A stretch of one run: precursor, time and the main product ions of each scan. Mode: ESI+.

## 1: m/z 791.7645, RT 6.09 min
faint:
782.575 759.590 758.571 754.565 754.537 732.544 388.367 387.377 386.376 369.179 243.206 216.183 185.076 175.149 135.119
moderate:
650.513 184.074
intense:
733.553 405.392 404.389 370.355 369.351

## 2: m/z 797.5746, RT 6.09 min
faint:
782.568 551.338 479.327 369.365 186.080 185.075 117.092 59.050
moderate:
771.565 184.074
intense:
797.577 770.566

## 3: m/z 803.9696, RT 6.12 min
faint:
784.574 603.537 220.182 219.172 185.078
moderate:
413.259
intense:
783.572 782.569 184.073

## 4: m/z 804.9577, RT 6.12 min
faint:
784.538 745.526 676.420 599.489 414.279 186.078
moderate:
802.035 801.989 786.616 783.552 782.575 782.541 717.574 414.261 413.268 185.076 146.982
intense:
785.579 784.573 783.583 745.479 621.486 184.072

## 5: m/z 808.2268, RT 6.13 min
faint:
804.977 125.000 86.098
moderate:
185.076
intense:
184.074

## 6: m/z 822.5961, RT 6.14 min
faint:
820.579 819.969 815.553 809.571 804.559 795.565 787.594 693.901 550.349 523.350 509.384 185.077 125.000
moderate:
806.556 184.073
intense:
822.590 764.552

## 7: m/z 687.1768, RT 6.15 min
faint:
448.095 430.101 342.020 300.065 266.989 226.034 225.036 208.032 207.030 73.048
moderate:
670.141 430.082 429.092 341.022 299.059 298.081 297.085 282.051 267.997 267.000 224.061 223.065
intense:
687.178 372.101 371.104 356.072 355.072 281.050

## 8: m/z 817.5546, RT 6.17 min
faint:
811.573 808.600 807.609 769.477 759.625 758.585 758.557 645.474 634.497 357.067 186.080
moderate:
810.577 809.582 808.565 807.569 806.560 785.579 185.076
intense:
784.575 783.570 782.566 759.567 184.073

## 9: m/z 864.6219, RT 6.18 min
faint:
846.629 804.538 804.510 803.960 679.558 628.526 608.325 560.321 540.549
moderate:
864.622 540.528 526.326 522.520 184.074
intense:
806.567

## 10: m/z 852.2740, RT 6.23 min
moderate:
782.565 579.121 505.105 503.100 446.118 430.086 343.013 342.016 341.018 299.077 297.084 283.046 282.049 281.051 266.997 223.064 184.073
intense:
817.210 447.118 445.116 431.085 429.084 373.099 372.099 371.099 357.066 356.069 355.067

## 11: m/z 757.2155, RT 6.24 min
faint:
186.075 185.081 166.071 125.005
moderate:
185.073
intense:
184.074

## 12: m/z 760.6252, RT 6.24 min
faint:
498.346 497.342 125.000 86.098
moderate:
758.133 186.078
intense:
185.076 184.073

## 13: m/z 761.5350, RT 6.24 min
faint:
759.142 187.080 125.000
moderate:
186.078
intense:
185.076 184.073

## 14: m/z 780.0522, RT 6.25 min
faint:
780.046 757.133 496.337 186.077 125.001
moderate:
760.591 760.567 185.076
intense:
759.571 758.567 184.073

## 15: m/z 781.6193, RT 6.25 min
faint:
780.058 779.089 764.528 763.620 762.603 762.589 762.572 760.598 758.588 745.458 721.474 621.467 597.489 579.559 576.506 575.503 502.330 185.074 146.983 125.001
moderate:
761.574 760.567 759.562 758.558 722.481 598.487
intense:
781.611 184.073

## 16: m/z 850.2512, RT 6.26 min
faint:
832.578 815.193 815.172 577.117 519.130 389.097 371.139 326.962 299.061 297.077 285.010 281.067 265.021 221.082 207.022 184.071
moderate:
815.226 503.098 445.122 429.090 371.098 359.029 341.021 281.048 267.000 223.060
intense:
850.251 355.070

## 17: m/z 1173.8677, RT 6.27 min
faint:
832.611 832.576 831.576 830.569 830.554 809.606 807.570 807.530 806.583 806.564 805.564 784.564 783.530 781.567 781.544 780.521 759.540 746.568 597.456
moderate:
1173.856 808.584 780.561 759.570 184.072
intense:
783.568 782.566 758.564

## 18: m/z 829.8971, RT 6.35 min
faint:
821.573 820.595 820.565 810.591 782.546 185.076 125.001
moderate:
784.583
intense:
809.585 808.583 184.073

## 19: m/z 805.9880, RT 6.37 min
faint:
786.586 759.564 758.572 185.076 124.999
intense:
785.584 784.582 184.073

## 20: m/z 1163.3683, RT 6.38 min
faint:
810.564 808.591 808.568 785.605 783.574 783.539 782.568 760.827 759.630 716.547
moderate:
809.575 785.581 760.577 759.563 184.074
intense:
784.582 758.565

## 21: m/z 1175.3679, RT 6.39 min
faint:
810.594 809.587 807.565 807.526 806.567 806.017 790.563 783.564 781.554 780.534 773.573 760.570 759.589 759.555 758.992 748.596 748.560 747.536
moderate:
1175.351 786.586 785.588 782.561 747.569 746.565 184.072
intense:
808.579 784.579 758.566

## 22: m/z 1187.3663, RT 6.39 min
faint:
832.589 832.567 820.590 810.610 807.560 804.551 797.590 786.630 781.582 747.475
moderate:
1187.355 821.585 810.587 809.583 796.578 786.592 782.562 772.577 759.580 758.565 748.564 747.570 746.562 184.073
intense:
808.580 806.565 785.588 784.582

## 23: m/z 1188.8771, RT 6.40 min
faint:
834.593 810.584 807.569 806.550 786.589 783.564 759.560 758.559
moderate:
809.583 184.072
intense:
808.580 785.585 784.578

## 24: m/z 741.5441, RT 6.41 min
moderate:
599.500 314.275 313.273
intense:
600.504

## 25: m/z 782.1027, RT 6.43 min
faint:
779.091 764.551 764.512 763.595 760.608 759.601 759.569 758.565 746.626 166.061 125.005 86.099
moderate:
760.561 759.555 185.075
intense:
184.073

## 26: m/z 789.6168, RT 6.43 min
moderate:
786.590 786.565 785.587 774.591 773.582 759.598 758.574 187.084
intense:
604.516 186.076 185.076 184.071

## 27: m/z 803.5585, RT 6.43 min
faint:
787.613 786.562 785.613 785.574 502.372 185.072
moderate:
784.581 675.442 649.521 601.511 528.350 504.346 503.311 502.333 478.329 184.074
intense:
803.555

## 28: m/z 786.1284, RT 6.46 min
faint:
86.098
moderate:
783.060 185.076 125.000
intense:
184.073

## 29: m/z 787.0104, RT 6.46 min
faint:
784.581 784.058 772.582 125.000 86.098
moderate:
186.078
intense:
185.076 184.073

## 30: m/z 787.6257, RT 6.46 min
faint:
785.064 187.081
moderate:
785.587 784.581 773.589 772.586 186.077
intense:
185.076 184.073

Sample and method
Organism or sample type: Homo sapiens
Material: plasma
Time: visit 3
Clinical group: metabolic syndrome
Study: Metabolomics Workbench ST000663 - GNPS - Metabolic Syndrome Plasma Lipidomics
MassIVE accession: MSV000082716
